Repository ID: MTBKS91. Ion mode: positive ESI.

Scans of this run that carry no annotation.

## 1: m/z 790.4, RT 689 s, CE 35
772.9;770 759.0;482 750.0;695 727.1;673 718.9;252
692.7;765 628.4;665 627.1;385 617.3;693 591.1;1000
575.4;397 561.0;297 554.4;668 552.8;174 539.3;182
503.4;231 385.0;224 283.3;458

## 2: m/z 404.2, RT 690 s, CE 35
387.0;1000

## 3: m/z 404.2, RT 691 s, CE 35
388.1;1000 387.4;271

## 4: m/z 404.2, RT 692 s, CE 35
386.9;1000

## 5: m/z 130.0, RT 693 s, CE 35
83.9;1000

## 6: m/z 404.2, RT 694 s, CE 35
387.0;1000

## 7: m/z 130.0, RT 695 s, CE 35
84.0;1000

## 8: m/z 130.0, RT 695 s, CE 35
84.0;1000

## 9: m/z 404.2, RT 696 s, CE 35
387.0;1000

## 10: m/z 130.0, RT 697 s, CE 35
83.9;1000

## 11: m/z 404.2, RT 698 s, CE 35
387.0;1000 386.4;183

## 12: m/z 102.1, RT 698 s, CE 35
94.1;91 91.5;161 90.9;321 87.6;87 85.9;1000
85.0;326 82.6;581 82.0;782 60.1;130 58.9;47

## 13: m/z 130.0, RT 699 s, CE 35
84.0;1000

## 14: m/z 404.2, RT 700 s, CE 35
387.1;1000 386.4;403

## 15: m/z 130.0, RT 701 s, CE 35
84.0;1000

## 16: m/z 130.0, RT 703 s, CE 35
84.0;1000

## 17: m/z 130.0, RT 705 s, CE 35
84.0;1000

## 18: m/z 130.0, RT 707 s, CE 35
84.0;1000

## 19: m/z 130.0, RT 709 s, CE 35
84.0;1000

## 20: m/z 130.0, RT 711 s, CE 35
84.0;1000

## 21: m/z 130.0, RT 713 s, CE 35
84.0;1000

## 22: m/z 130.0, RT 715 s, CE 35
83.9;1000

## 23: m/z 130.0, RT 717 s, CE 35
84.0;1000

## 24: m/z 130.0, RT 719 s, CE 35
83.9;1000

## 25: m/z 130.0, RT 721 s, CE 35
84.0;1000

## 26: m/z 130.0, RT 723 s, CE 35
84.0;1000

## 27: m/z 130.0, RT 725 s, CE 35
84.0;1000

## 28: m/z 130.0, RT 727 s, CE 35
84.0;1000

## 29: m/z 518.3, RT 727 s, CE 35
500.4;740 184.0;1000

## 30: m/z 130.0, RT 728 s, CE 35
84.0;1000

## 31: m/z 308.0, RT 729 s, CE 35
290.0;79 280.1;1000 265.9;535 245.1;120 244.1;896
209.1;57 208.1;69 202.0;289 174.9;95

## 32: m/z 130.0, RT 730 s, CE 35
84.0;1000

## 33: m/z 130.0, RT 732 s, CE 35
84.0;1000

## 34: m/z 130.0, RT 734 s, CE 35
84.0;1000

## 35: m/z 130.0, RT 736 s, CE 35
84.0;1000

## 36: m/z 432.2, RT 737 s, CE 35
415.0;1000

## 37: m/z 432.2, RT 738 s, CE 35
415.0;1000

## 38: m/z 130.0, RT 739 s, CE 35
84.0;1000

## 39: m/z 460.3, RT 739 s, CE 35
415.1;1000 295.1;64

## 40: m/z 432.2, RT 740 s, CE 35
415.1;1000 414.5;117

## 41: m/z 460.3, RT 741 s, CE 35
415.1;1000 397.2;41 295.2;57

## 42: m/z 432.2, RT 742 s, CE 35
415.1;1000

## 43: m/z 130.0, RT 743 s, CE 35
83.9;1000

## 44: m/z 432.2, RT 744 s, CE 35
415.0;1000

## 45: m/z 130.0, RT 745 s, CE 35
83.9;1000

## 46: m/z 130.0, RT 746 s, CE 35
84.0;1000

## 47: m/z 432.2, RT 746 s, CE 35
415.0;1000

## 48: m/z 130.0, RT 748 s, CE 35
83.9;1000

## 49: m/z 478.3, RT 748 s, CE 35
460.2;53 337.3;1000

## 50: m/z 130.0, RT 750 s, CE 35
83.9;1000

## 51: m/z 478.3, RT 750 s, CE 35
337.3;1000

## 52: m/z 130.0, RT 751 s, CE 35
84.0;1000

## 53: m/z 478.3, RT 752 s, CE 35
460.2;52 337.3;1000

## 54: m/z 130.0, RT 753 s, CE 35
84.0;1000

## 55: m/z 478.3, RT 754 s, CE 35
460.2;82 337.3;1000

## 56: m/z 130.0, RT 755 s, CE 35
84.0;1000

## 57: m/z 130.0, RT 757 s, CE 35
83.9;1000

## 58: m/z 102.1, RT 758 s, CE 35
91.3;173 86.1;627 84.9;73 82.6;413 81.9;1000
60.0;153

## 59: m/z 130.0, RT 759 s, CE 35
84.0;1000

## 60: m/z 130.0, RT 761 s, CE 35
84.0;1000

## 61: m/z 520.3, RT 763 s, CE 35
502.4;699 184.1;1000

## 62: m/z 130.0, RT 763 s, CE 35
84.0;1000

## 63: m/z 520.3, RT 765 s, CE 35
502.4;661 184.1;1000

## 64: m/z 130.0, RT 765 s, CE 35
84.0;1000

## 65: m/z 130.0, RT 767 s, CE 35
84.0;1000

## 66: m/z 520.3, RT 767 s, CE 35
502.4;701 335.3;71 184.0;1000

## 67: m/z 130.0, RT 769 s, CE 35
84.0;1000

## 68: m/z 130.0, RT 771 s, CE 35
83.9;1000

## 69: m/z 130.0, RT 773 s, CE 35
84.0;1000

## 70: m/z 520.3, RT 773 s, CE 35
502.4;1000 184.1;353

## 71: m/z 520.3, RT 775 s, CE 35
502.4;1000 184.0;350

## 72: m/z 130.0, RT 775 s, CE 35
83.9;1000

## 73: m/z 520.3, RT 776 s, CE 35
503.4;1000 185.2;61 184.0;261

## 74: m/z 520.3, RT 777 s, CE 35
502.4;1000 184.1;307
